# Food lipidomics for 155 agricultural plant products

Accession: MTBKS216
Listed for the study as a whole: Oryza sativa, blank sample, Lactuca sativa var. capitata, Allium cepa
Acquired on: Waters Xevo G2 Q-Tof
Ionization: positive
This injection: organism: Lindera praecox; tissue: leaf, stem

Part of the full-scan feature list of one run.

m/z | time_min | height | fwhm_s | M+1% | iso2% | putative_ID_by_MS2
833.5830 | 3.80 | 1.6e4 | 9 | - | - |
776.5358 | 3.80 | 1.5e4 | 9 | - | - |
1540.0572 | 3.80 | 7.7e3 | 9 | - | - |
862.5675 | 3.80 | 7.3e3 | 15 | - | - |
1557.0764 | 3.80 | 2.5e3 | 11 | - | - |
1527.0539 | 3.80 | 2.4e3 | 15 | - | - |
780.4273 | 3.80 | 2.2e3 | 11 | - | - |
780.5484 | 3.84 | 2.9e5 | 11 | 50 | - | C44H78NO8P [M+H]+
738.5033 | 3.84 | 4.3e4 | 11 | 14 | - |
747.5122 | 3.84 | 1.1e4 | 15 | - | - |
932.6239 | 3.87 | 5.8e5 | 8 | - | - |
768.5547 | 3.87 | 7.6e4 | 6 | - | - |
589.4792 | 3.87 | 1.4e4 | 11 | - | - |
549.4863 | 3.87 | 8.6e3 | 13 | 38 | - |
762.5429 | 3.87 | 3.4e3 | 11 | - | - |
702.4993 | 3.87 | 2.0e3 | 13 | - | - |
958.6378 | 3.91 | 2.1e5 | 6 | 57 | - |
806.5645 | 3.91 | 1.1e4 | 11 | 50 | - |
961.6471 | 3.91 | 1.0e4 | 6 | - | - |
617.5096 | 3.91 | 9.7e3 | 11 | - | - |
203.1803 | 3.91 | 7.0e3 | 16 | - | - |
163.1507 | 3.91 | 2.5e3 | 8 | - | - |
551.5000 | 3.94 | 3.4e4 | 7 | 39 | - |
723.5115 | 3.94 | 1.6e4 | 7 | 46 | - |
814.6033 | 3.94 | 3.5e3 | 9 | - | - |
748.5174 | 3.94 | 3.1e3 | 13 | - | - |
756.5478 | 3.98 | 8.7e5 | 9 | 45 | - | C42H78NO8P [M+H]+
794.5711 | 3.98 | 4.9e5 | 7 | 49 | - |
714.5018 | 3.98 | 1.1e5 | 7 | 45 | - | C39H73NO8P+
615.4939 | 3.98 | 7.9e4 | 7 | 46 | - |
759.5563 | 3.98 | 2.3e4 | 9 | 15 | - |
1534.0856 | 3.98 | 9.5e3 | 7 | - | - |
597.4859 | 3.98 | 6.0e3 | 11 | - | - |
1560.1021 | 3.98 | 2.3e3 | 11 | 35 | 23 |
1518.0969 | 3.98 | 2.1e3 | 22 | - | - |
782.5646 | 4.02 | 3.1e5 | 11 | 50 | 15 |
577.5155 | 4.02 | 1.2e5 | 7 | 41 | - |
766.5555 | 4.02 | 1.1e5 | 9 | 46 | - | PG 34:1, C40H77O10P [M+NH4]+
740.5194 | 4.02 | 7.7e4 | 11 | - | - | PE 36:4, C41H74NO8P [M+H]+
749.5289 | 4.02 | 6.7e4 | 7 | - | - |
1506.0789 | 4.02 | 1.3e4 | 9 | 58 | 22 |
946.6438 | 4.02 | 1.1e4 | 9 | - | - |
742.5281 | 4.02 | 9.8e3 | 17 | - | - |
1498.0642 | 4.02 | 9.5e3 | 9 | - | - |
751.5347 | 4.02 | 7.9e3 | 7 | - | - |
1490.0468 | 4.02 | 7.0e3 | 7 | - | - |
934.6425 | 4.06 | 1.4e5 | 6 | 56 | - |
732.5498 | 4.09 | 1.3e4 | 10 | 38 | - |
755.5630 | 4.09 | 2.6e3 | 15 | - | - |
770.5726 | 4.16 | 3.1e5 | 9 | 49 | 15 |
591.4966 | 4.16 | 6.2e4 | 7 | 43 | - |
808.5837 | 4.16 | 1.5e4 | 11 | 41 | 12 |
1523.1221 | 4.16 | 1.2e4 | 7 | - | - |
573.4860 | 4.16 | 7.8e3 | 11 | - | - |
811.6010 | 4.16 | 7.6e3 | 7 | 68 | - |
1512.1102 | 4.16 | 4.4e3 | 7 | - | - |
758.5650 | 4.19 | 6.4e5 | 11 | 45 | 13 | PC 34:2, C42H80NO8P [M+H]+
716.5187 | 4.19 | 1.4e5 | 7 | 46 | 12 | PE 34:2, C39H74NO8P [M+H]+
1475.0783 | 4.19 | 9.3e3 | 7 | - | - |
1516.1284 | 4.19 | 6.3e3 | 9 | - | - |
335.2557 | 4.19 | 5.7e3 | 13 | - | - |
816.6174 | 4.19 | 5.3e3 | 9 | 32 | - |
796.5889 | 4.24 | 2.4e5 | 9 | 51 | 14 |
960.6594 | 4.24 | 5.4e4 | 11 | 61 | 19 |
617.5115 | 4.24 | 3.9e4 | 9 | - | - |
619.5224 | 4.24 | 7.3e3 | 11 | - | - |
599.4991 | 4.24 | 4.8e3 | 13 | 50 | - |
779.5574 | 4.24 | 4.1e3 | 13 | - | - |
919.5507 | 4.24 | 4.0e3 | 11 | - | - |
339.2880 | 4.24 | 3.0e3 | 7 | - | - |
801.5483 | 4.27 | 1.9e3 | 9 | - | - |
784.5811 | 4.30 | 1.3e5 | 15 | 49 | 15 |
937.6622 | 4.30 | 3.8e4 | 6 | - | - |
742.5345 | 4.30 | 1.4e4 | 8 | 45 | - | PE 36:3, C41H76NO8P [M+H]+
613.4807 | 4.30 | 1.2e4 | 6 | - | - |
632.5094 | 4.30 | 8.7e3 | 6 | - | - |
746.5674 | 4.30 | 8.6e3 | 10 | 45 | 12 |
822.6052 | 4.34 | 2.6e4 | 11 | 56 | - | C47H84NO10+
736.6041 | 4.34 | 1.6e4 | 13 | - | - |
768.5723 | 4.34 | 6.8e3 | 8 | 32 | - |
690.5054 | 4.34 | 3.7e3 | 13 | 39 | - |
688.4868 | 4.34 | 3.2e3 | 15 | - | - |
905.5064 | 4.34 | 2.7e3 | 17 | - | - |
712.4895 | 4.34 | 2.3e3 | 12 | - | - |
205.1975 | 4.34 | 2.2e3 | 12 | - | - |
429.3715 | 4.37 | 3.3e4 | 8 | - | - |
810.5977 | 4.37 | 7.9e3 | 12 | 73 | - |
788.6137 | 4.37 | 5.5e3 | 11 | - | - |
313.2736 | 4.37 | 3.3e3 | 23 | - | - |
551.4234 | 4.37 | 2.3e3 | 12 | - | - |
730.5429 | 4.37 | 1.9e3 | 19 | - | - |
772.5873 | 4.41 | 5.8e4 | 10 | - | - |
734.5651 | 4.41 | 1.2e4 | 9 | 38 | - |
810.6027 | 4.41 | 1.2e4 | 12 | 48 | - |
774.5947 | 4.41 | 7.7e3 | 11 | 18 | - |
778.5474 | 4.41 | 3.2e3 | 16 | - | - |
925.5270 | 4.41 | 3.0e3 | 12 | - | - |
421.4396 | 4.41 | 2.8e3 | 9 | - | - |
437.4344 | 4.41 | 2.3e3 | 6 | 21 | - |
974.6743 | 4.41 | 2.2e3 | 11 | - | - |
815.6127 | 4.41 | 2.1e3 | 7 | - | - |
337.2713 | 4.41 | 2.0e3 | 9 | 30 | - |
962.6779 | 4.44 | 1.7e4 | 12 | 51 | 22 |
453.4669 | 4.44 | 2.4e3 | 10 | - | - |
907.5212 | 4.48 | 4.1e5 | 8 | 73 | 41 |
798.6076 | 4.48 | 2.8e4 | 12 | 53 | 19 |
569.4322 | 4.48 | 3.7e3 | 14 | 50 | - |
719.5369 | 4.48 | 2.4e3 | 12 | 33 | - |
906.5153 | 4.51 | 9.5e3 | 8 | - | - |
760.5835 | 4.54 | 7.8e4 | 14 | 46 | 12 | PC 34:1, C42H82NO8P [M+H]+
632.5246 | 4.58 | 7.1e4 | 7 | 44 | 10 | DG 36:5, C39H66O5 [M+NH4]+
615.4981 | 4.58 | 8.7e3 | 7 | 41 | - |
746.5901 | 4.58 | 3.3e3 | 10 | - | - |
802.6421 | 4.61 | 4.9e3 | 12 | - | - |
824.6239 | 4.61 | 4.6e3 | 7 | 51 | - |
745.5878 | 4.61 | 4.3e3 | 12 | - | - |
744.5525 | 4.62 | 9.0e3 | 5 | - | - |
435.4565 | 4.62 | 4.2e3 | 6 | - | - |
988.6966 | 4.62 | 2.9e3 | 5 | - | - |
786.6004 | 4.66 | 5.6e4 | 9 | 47 | 12 | PC 36:2, C44H84NO8P [M+H]+
451.4479 | 4.66 | 3.3e3 | 5 | 35 | - |
774.6064 | 4.68 | 1.6e4 | 5 | 40 | 15 |
537.5319 | 4.68 | 1.1e4 | 5 | 28 | - |
467.4808 | 4.68 | 9.2e3 | 6 | - | - |
544.4716 | 4.68 | 6.7e3 | 7 | - | - |
889.5089 | 4.68 | 2.3e3 | 5 | 47 | - |
907.5206 | 4.73 | 1.0e5 | 8 | 72 | 43 |
495.4739 | 4.73 | 4.0e3 | 7 | - | - |
842.5901 | 4.73 | 4.0e3 | 9 | 46 | - |
905.5773 | 4.73 | 3.9e3 | 6 | - | - |
800.6209 | 4.75 | 3.1e3 | 10 | 52 | - |
608.5228 | 4.78 | 1.6e5 | 6 | 42 | 10 |
591.4958 | 4.78 | 2.6e4 | 6 | 36 | 9 |
335.2567 | 4.78 | 7.3e3 | 9 | - | - |
313.2722 | 4.78 | 6.7e3 | 10 | - | - |
613.4759 | 4.78 | 4.2e3 | 8 | - | - |
649.5491 | 4.78 | 2.7e3 | 8 | - | - |
816.6535 | 4.81 | 7.0e4 | 10 | 52 | - |
654.6029 | 4.81 | 9.8e3 | 8 | - | - |
573.4868 | 4.81 | 5.6e3 | 8 | 43 | - |
523.5160 | 4.81 | 3.2e3 | 8 | - | - |
449.4702 | 4.84 | 2.3e5 | 8 | 35 | 7 |
634.5394 | 4.84 | 3.7e4 | 8 | 41 | 11 |
465.4661 | 4.84 | 3.2e4 | 10 | 34 | - |
484.5066 | 4.84 | 1.2e4 | 8 | 32 | - |
431.4603 | 4.84 | 5.2e3 | 8 | - | - |
467.4804 | 4.88 | 5.2e4 | 7 | 38 | 6 |
482.4942 | 4.88 | 1.7e4 | 9 | 31 | - |
526.5512 | 4.88 | 7.4e3 | 9 | 35 | - |
512.5383 | 4.88 | 3.7e3 | 7 | - | - |
812.6175 | 4.88 | 3.3e3 | 27 | 58 | - |
498.5204 | 4.88 | 2.8e3 | 7 | - | - |
481.4969 | 4.91 | 2.1e4 | 7 | - | - |
891.5249 | 4.93 | 1.3e4 | 4 | 60 | 23 |
430.3782 | 4.93 | 9.5e3 | 6 | - | - |
429.3717 | 4.93 | 6.7e3 | 6 | - | - |
451.3570 | 4.93 | 4.3e3 | 7 | - | - |
856.6030 | 4.93 | 2.8e3 | 7 | - | - |
844.6062 | 4.95 | 5.9e3 | 10 | 54 | - |
756.5532 | 4.95 | 3.9e3 | 20 | - | - |
780.6342 | 4.96 | 4.6e3 | 5 | 69 | - |
798.6427 | 4.97 | 1.6e4 | 4 | 45 | 21 |
788.6134 | 5.01 | 1.0e4 | 11 | 51 | - | PC 36:1, C44H86NO8P [M+H]+
481.5047 | 5.01 | 2.6e3 | 2 | - | - |
999.7229 | 5.01 | 1.9e3 | 5 | 47 | - |
463.4881 | 5.02 | 2.0e3 | 10 | - | - |
463.4138 | 5.02 | 5.5e3 | 4 | 32 | - |
622.5392 | 5.02 | 3.2e3 | 5 | - | - |
998.7214 | 5.02 | 3.2e3 | 7 | - | - |
830.6690 | 5.03 | 8.8e3 | 5 | 53 | 14 |
465.4654 | 5.04 | 8.3e3 | 4 | 36 | - |
610.5390 | 5.07 | 8.6e4 | 5 | 41 | 11 | DG 34:2, C37H68O5 [M+NH4]+
663.4516 | 5.07 | 3.0e4 | 5 | 47 | 8 | Tris(2,4-di-tert-butylphenyl)phosphate, C42H63O4P [M+H]+
680.4772 | 5.07 | 6.3e3 | 5 | 51 | - |
721.5048 | 5.07 | 5.1e3 | 5 | 74 | - |
652.5866 | 5.07 | 4.4e3 | 5 | - | - |
615.4951 | 5.07 | 4.2e3 | 5 | - | - |
903.5616 | 5.07 | 4.0e3 | 6 | 65 | 27 |
909.5386 | 5.07 | 3.7e3 | 7 | 70 | 31 |
638.5661 | 5.07 | 2.3e3 | 7 | 41 | - |
624.5517 | 5.07 | 2.2e3 | 5 | - | - |
313.2736 | 5.08 | 9.4e3 | 5 | 20 | - |
575.5034 | 5.08 | 8.1e3 | 5 | 35 | 9 |
337.2727 | 5.08 | 5.7e3 | 5 | 26 | - |
593.5136 | 5.08 | 4.0e3 | 5 | - | - |
812.6327 | 5.11 | 3.1e3 | 3 | 60 | - |
925.5326 | 5.11 | 2.2e3 | 5 | 58 | 49 |
535.4709 | 5.12 | 3.8e3 | 6 | 38 | - |
479.4822 | 5.13 | 7.5e3 | 6 | 37 | 12 |
565.5639 | 5.14 | 1.1e4 | 4 | - | - |
636.5563 | 5.14 | 1.0e4 | 4 | 38 | - | C39H74NO5+
814.6327 | 5.14 | 2.3e3 | 11 | - | - |
885.5512 | 5.17 | 7.5e4 | 5 | 62 | 21 |
870.6205 | 5.17 | 5.2e3 | 5 | - | - |
572.5027 | 5.17 | 3.2e3 | 4 | 46 | - |
654.6039 | 5.19 | 4.2e3 | 4 | - | - |
938.7096 | 5.19 | 3.1e3 | 3 | - | - |
858.6221 | 5.19 | 2.6e3 | 6 | - | - |
951.5930 | 5.19 | 2.1e3 | 18 | - | - |
974.7097 | 5.19 | 1.9e3 | 4 | - | - |
893.5398 | 5.24 | 6.7e5 | 8 | 73 | 39 |
892.5329 | 5.27 | 6.2e4 | 7 | - | - |
894.3734 | 5.27 | 3.2e3 | 10 | - | - |
937.5323 | 5.27 | 2.8e3 | 7 | - | - |
891.5309 | 5.27 | 2.2e3 | 8 | - | - |
844.6853 | 5.29 | 2.3e4 | 6 | 53 | 17 | C48H93NO10 [M+H]+
570.4412 | 5.29 | 4.9e3 | 7 | - | - |
907.5221 | 5.29 | 4.2e3 | 9 | - | - |
908.5251 | 5.29 | 3.9e3 | 7 | 45 | - |
798.5943 | 5.32 | 2.3e3 | 15 | - | - |
1018.7316 | 5.32 | 2.0e3 | 6 | - | - |
552.4312 | 5.35 | 2.1e4 | 17 | 51 | 12 |
690.5103 | 5.35 | 2.4e3 | 12 | - | - |
954.5684 | 5.37 | 4.7e3 | 9 | 68 | - |
612.5545 | 5.39 | 1.8e4 | 7 | 36 | - | DG 34:1, C37H70O5 [M+NH4]+
501.4299 | 5.39 | 1.6e4 | 6 | 33 | - |
313.2741 | 5.39 | 3.1e3 | 6 | - | - |
577.5187 | 5.39 | 2.9e3 | 9 | 23 | - |
595.5313 | 5.39 | 2.4e3 | 5 | - | - |
339.2888 | 5.39 | 2.0e3 | 8 | - | - |
826.6776 | 5.45 | 1.7e4 | 7 | 55 | 13 |
535.4283 | 5.45 | 1.2e4 | 14 | 45 | - |
808.6650 | 5.45 | 4.7e3 | 5 | - | - |
749.6230 | 5.48 | 1.5e4 | 6 | 64 | - |
784.6584 | 5.48 | 7.3e3 | 9 | 60 | 18 |
976.7350 | 5.48 | 5.5e3 | 7 | 61 | - |
545.5077 | 5.48 | 4.9e3 | 7 | - | - |
941.7252 | 5.48 | 2.1e3 | 7 | 31 | - |
840.6639 | 5.50 | 7.0e3 | 5 | 62 | - |
872.6344 | 5.50 | 5.7e3 | 12 | 49 | - |
1002.7534 | 5.50 | 3.4e3 | 5 | 57 | - |
551.4229 | 5.50 | 2.0e3 | 19 | - | - |
858.7037 | 5.51 | 4.2e3 | 6 | - | - |
812.6137 | 5.51 | 3.3e3 | 7 | 69 | - |
491.4452 | 5.53 | 1.5e4 | 6 | 34 | - |
800.6160 | 5.55 | 9.0e3 | 6 | 59 | - |
1383.9829 | 5.55 | 4.1e3 | 6 | 85 | - |
893.5415 | 5.57 | 1.7e5 | 6 | 76 | 42 |
638.5696 | 5.57 | 5.8e3 | 9 | 42 | - |
892.5350 | 5.59 | 1.5e4 | 6 | - | - |
640.6214 | 5.62 | 5.7e3 | 7 | 46 | 17 |
670.6311 | 5.63 | 2.5e3 | 5 | - | - |
563.5025 | 5.65 | 3.1e3 | 4 | 37 | - |
854.6843 | 5.67 | 8.9e4 | 5 | 60 | 18 | *OCC1OC(OC2CCC3(C)C(=CCC4C3CCC3(C)C(C(C)CCC(CC)C(C)C)CCC43)C2)C(O)C(O)C1O with * = one 18:3 acyl chain, C53H88O7 [M+NH4]+
906.7173 | 5.67 | 2.0e3 | 6 | - | - |
397.3837 | 5.68 | 2.5e3 | 5 | - | - |
381.4069 | 5.68 | 2.1e3 | 10 | 21 | - |
682.6334 | 5.69 | 1.2e4 | 4 | 40 | 14 |
840.6827 | 5.69 | 3.4e3 | 3 | 70 | - |
397.3801 | 5.69 | 2.3e3 | 6 | - | - |
978.7514 | 5.70 | 5.4e3 | 7 | 65 | 20 |
915.5614 | 5.70 | 2.9e3 | 6 | - | - |
996.7678 | 5.70 | 2.2e3 | 9 | - | - |
554.4414 | 5.71 | 2.2e3 | 7 | 22 | - |
881.7196 | 5.72 | 3.5e3 | 3 | 65 | - |
643.5634 | 5.72 | 2.2e3 | 5 | 64 | 27 |
816.6763 | 5.74 | 2.0e3 | 6 | - | - |
872.7163 | 5.75 | 2.0e4 | 5 | 58 | - | C50H97NO10 [M+H]+
826.6300 | 5.75 | 6.5e3 | 6 | 52 | - |
465.5014 | 5.77 | 1.0e4 | 5 | 37 | 5 |
628.5474 | 5.77 | 1.9e3 | 3 | - | - |
558.4881 | 5.78 | 2.8e3 | 5 | - | - |
1046.7724 | 5.78 | 2.6e3 | 6 | 52 | - |
869.5564 | 5.79 | 8.8e3 | 6 | 64 | - |
842.6783 | 5.80 | 7.4e3 | 6 | 51 | 18 |
814.6295 | 5.80 | 6.3e3 | 7 | 55 | - |
887.5665 | 5.80 | 6.1e3 | 9 | 68 | 24 |
559.4750 | 5.81 | 2.3e3 | 4 | 29 | - |
903.5638 | 5.83 | 2.5e3 | 6 | 40 | - |
1093.8020 | 5.84 | 2.5e3 | 5 | - | - |
1052.7750 | 5.85 | 1.2e5 | 5 | 70 | 28 |
1057.7336 | 5.85 | 5.2e3 | 6 | 55 | 23 |
1094.8160 | 5.85 | 3.8e3 | 6 | 53 | 19 |
1058.7324 | 5.85 | 2.8e3 | 6 | 34 | 24 |
830.6768 | 5.86 | 2.2e3 | 9 | 79 | - |
684.6469 | 5.87 | 9.5e3 | 6 | 46 | - |
654.6352 | 5.88 | 3.2e3 | 6 | - | - |
552.4324 | 5.90 | 4.1e3 | 9 | - | - |
517.2959 | 5.90 | 3.7e3 | 6 | 49 | 104 |
553.4361 | 5.90 | 3.0e3 | 9 | 15 | - |
529.4603 | 5.92 | 7.1e4 | 6 | 42 | 8 |
854.7099 | 5.92 | 1.1e4 | 5 | 52 | - |
798.6370 | 5.94 | 1.2e4 | 7 | 60 | - |
546.4881 | 5.94 | 7.1e3 | 5 | 38 | 8 |
856.7007 | 5.96 | 6.4e4 | 6 | 61 | 17 |
879.7057 | 5.96 | 6.0e3 | 6 | 54 | 19 |
575.5053 | 5.96 | 5.2e3 | 5 | 36 | 12 |
666.6426 | 5.96 | 4.0e3 | 6 | 45 | - |
397.3840 | 5.96 | 3.1e3 | 5 | - | - |
908.7330 | 5.96 | 2.1e3 | 8 | 79 | - |
861.6551 | 5.96 | 2.0e3 | 7 | - | - |
629.5504 | 5.96 | 1.9e3 | 6 | 64 | - |
465.5010 | 5.97 | 5.8e3 | 5 | - | - |
665.6443 | 5.97 | 3.7e3 | 5 | - | - |
747.6063 | 6.03 | 3.4e4 | 14 | 59 | 13 |
783.6476 | 6.03 | 1.4e4 | 8 | 35 | 16 |
818.6877 | 6.03 | 6.0e3 | 9 | 40 | - |
824.6842 | 6.03 | 4.8e3 | 8 | 39 | - |
823.6701 | 6.03 | 4.3e3 | 12 | - | - |
814.6647 | 6.03 | 3.3e3 | 5 | - | - |
766.6225 | 6.03 | 3.2e3 | 14 | 26 | - |
764.6240 | 6.03 | 2.8e3 | 7 | - | - |
519.4766 | 6.06 | 4.5e4 | 7 | 36 | 7 |
828.6472 | 6.06 | 1.5e4 | 9 | 46 | - | PE 42:2, C47H90NO8P [M+H]+
765.6263 | 6.06 | 6.6e3 | 10 | 35 | 13 |
831.6835 | 6.06 | 2.1e3 | 12 | - | - |
871.5724 | 6.09 | 1.2e6 | 11 | 59 | 18 |
872.4600 | 6.09 | 1.1e4 | 14 | - | - |
1054.7950 | 6.12 | 9.6e3 | 9 | 62 | 32 |
668.6550 | 6.12 | 9.2e3 | 9 | 63 | - |
832.7018 | 6.17 | 8.8e4 | 7 | 53 | 16 | Sitoindoside I, C51H90O7 [M+NH4]+
569.4379 | 6.17 | 4.9e3 | 13 | 40 | - |
782.6440 | 6.20 | 2.5e4 | 9 | 67 | - |
397.3809 | 6.20 | 1.2e4 | 10 | 29 | - |
568.4295 | 6.20 | 3.2e3 | 10 | - | - |
496.5071 | 6.20 | 2.7e3 | 7 | - | - |
710.6659 | 6.20 | 2.2e3 | 7 | - | - |
671.5982 | 6.20 | 2.1e3 | 6 | 42 | - |
900.7524 | 6.24 | 3.0e3 | 5 | 64 | - |
870.7025 | 6.24 | 2.2e3 | 6 | - | - |
1460.9643 | 6.27 | 4.2e3 | 9 | 73 | - |
656.5819 | 6.27 | 2.7e3 | 6 | - | - |
409.4405 | 6.27 | 2.6e3 | 12 | - | - |
858.7174 | 6.29 | 2.2e4 | 9 | 58 | - |
533.4919 | 6.32 | 3.1e3 | 7 | - | - |
1030.7956 | 6.35 | 2.2e4 | 6 | 68 | 26 |
682.6750 | 6.37 | 3.0e3 | 7 | - | - |
712.6834 | 6.37 | 2.7e3 | 4 | - | - |
908.7344 | 6.37 | 2.3e3 | 13 | - | - |
648.6063 | 6.39 | 8.4e3 | 5 | 48 | - |
783.6423 | 6.39 | 2.8e3 | 5 | - | - |
1056.8117 | 6.41 | 1.1e4 | 7 | 61 | 21 |
463.4857 | 6.41 | 8.5e3 | 5 | 39 | - |
552.4321 | 6.41 | 8.3e3 | 16 | - | - |
480.5137 | 6.41 | 7.3e3 | 5 | 34 | - |
445.4772 | 6.41 | 2.5e3 | 8 | 37 | - |
557.4919 | 6.44 | 9.7e4 | 7 | 41 | - | C37H65O3+
553.4387 | 6.44 | 1.8e4 | 18 | 42 | 9 |
693.6764 | 6.44 | 7.1e3 | 7 | 53 | 16 |
574.5196 | 6.46 | 1.6e4 | 6 | - | - |
603.5379 | 6.46 | 3.0e3 | 7 | 41 | - |
616.5694 | 6.46 | 2.4e3 | 6 | - | - |
1462.9785 | 6.51 | 3.8e3 | 9 | 102 | 47 |
780.6295 | 6.53 | 6.4e3 | 8 | 66 | - |
587.5011 | 6.53 | 5.4e3 | 9 | 39 | - |
829.7121 | 6.53 | 3.7e3 | 5 | 66 | 18 |
782.6441 | 6.54 | 6.7e3 | 6 | 52 | - |
711.6274 | 6.54 | 2.9e3 | 5 | - | - |
728.6548 | 6.54 | 2.2e3 | 6 | - | - |
829.7011 | 6.55 | 3.2e3 | 6 | 78 | 22 |
694.6333 | 6.55 | 3.1e3 | 6 | - | - |
547.5074 | 6.58 | 4.9e4 | 6 | 40 | 8 |
605.5596 | 6.58 | 3.1e3 | 6 | - | - |
696.6833 | 6.62 | 2.6e3 | 6 | 53 | - |
860.7292 | 6.66 | 4.7e3 | 6 | 70 | 22 |
684.6100 | 6.70 | 2.7e3 | 7 | - | - |
571.5035 | 6.70 | 2.0e3 | 3 | 35 | - |
709.7023 | 6.71 | 2.7e3 | 4 | 53 | 11 |
571.5092 | 6.72 | 2.0e3 | 5 | 41 | - |
720.6473 | 6.74 | 5.3e3 | 3 | 40 | - |
850.6040 | 6.75 | 2.0e3 | 3 | 47 | - |
1058.8179 | 6.75 | 2.0e3 | 8 | 73 | - |
1464.9843 | 6.76 | 3.4e3 | 6 | 91 | 58 |
918.9892 | 6.79 | 3.2e3 | 5 | - | - |
468.5124 | 6.80 | 3.4e4 | 6 | 36 | 5 |
451.4854 | 6.80 | 2.5e4 | 6 | 36 | 6 |
716.6660 | 6.82 | 5.6e3 | 6 | 54 | 22 |
919.9909 | 6.83 | 2.4e3 | 5 | - | - |
721.7039 | 6.87 | 8.1e3 | 4 | 59 | - |
616.5329 | 6.87 | 3.0e3 | 3 | - | - |
296.2590 | 6.89 | 1.2e4 | 6 | 20 | - |
864.6233 | 6.92 | 1.4e4 | 6 | 64 | 23 |
574.5532 | 6.92 | 1.3e4 | 5 | 38 | 7 |
557.5268 | 6.92 | 6.4e3 | 6 | 38 | - |
1170.0316 | 6.92 | 3.5e3 | 4 | - | - |
165.0569 | 6.95 | 1.9e3 | 7 | - | - |
585.5206 | 6.96 | 1.8e5 | 7 | 42 | 10 |
602.5472 | 6.96 | 4.1e4 | 5 | 38 | 9 |
644.5948 | 6.96 | 4.5e3 | 6 | 44 | - |
1187.0605 | 6.96 | 2.2e3 | 4 | 90 | - |
1466.9926 | 6.98 | 3.1e3 | 6 | 89 | 37 |
876.6960 | 6.98 | 2.1e3 | 6 | 75 | - |
722.6625 | 7.02 | 5.1e3 | 5 | 54 | - |
615.5326 | 7.05 | 6.6e3 | 4 | 44 | 13 |
766.6439 | 7.06 | 9.7e3 | 5 | 53 | 22 |
749.6153 | 7.06 | 3.2e3 | 4 | - | - |
855.5152 | 7.07 | 3.8e3 | 4 | 57 | 103 |
536.4297 | 7.07 | 2.8e3 | 7 | - | - |
748.6096 | 7.08 | 3.6e3 | 5 | - | - |
864.7028 | 7.08 | 3.7e3 | 4 | - | - |
535.4269 | 7.08 | 5.9e3 | 6 | - | - |
205.1965 | 7.08 | 3.2e3 | 8 | - | - |
737.7339 | 7.11 | 4.2e3 | 4 | 63 | 15 |
812.6538 | 7.12 | 2.6e3 | 4 | - | - |
980.7995 | 7.12 | 3.1e3 | 11 | - | - |
712.6422 | 7.14 | 3.1e3 | 4 | 33 | - |
981.8024 | 7.15 | 2.3e3 | 12 | - | - |
918.7477 | 7.17 | 5.8e3 | 6 | 65 | - |
895.6725 | 7.17 | 5.4e3 | 6 | 59 | 23 |
904.7268 | 7.17 | 2.7e3 | 6 | 62 | 28 |
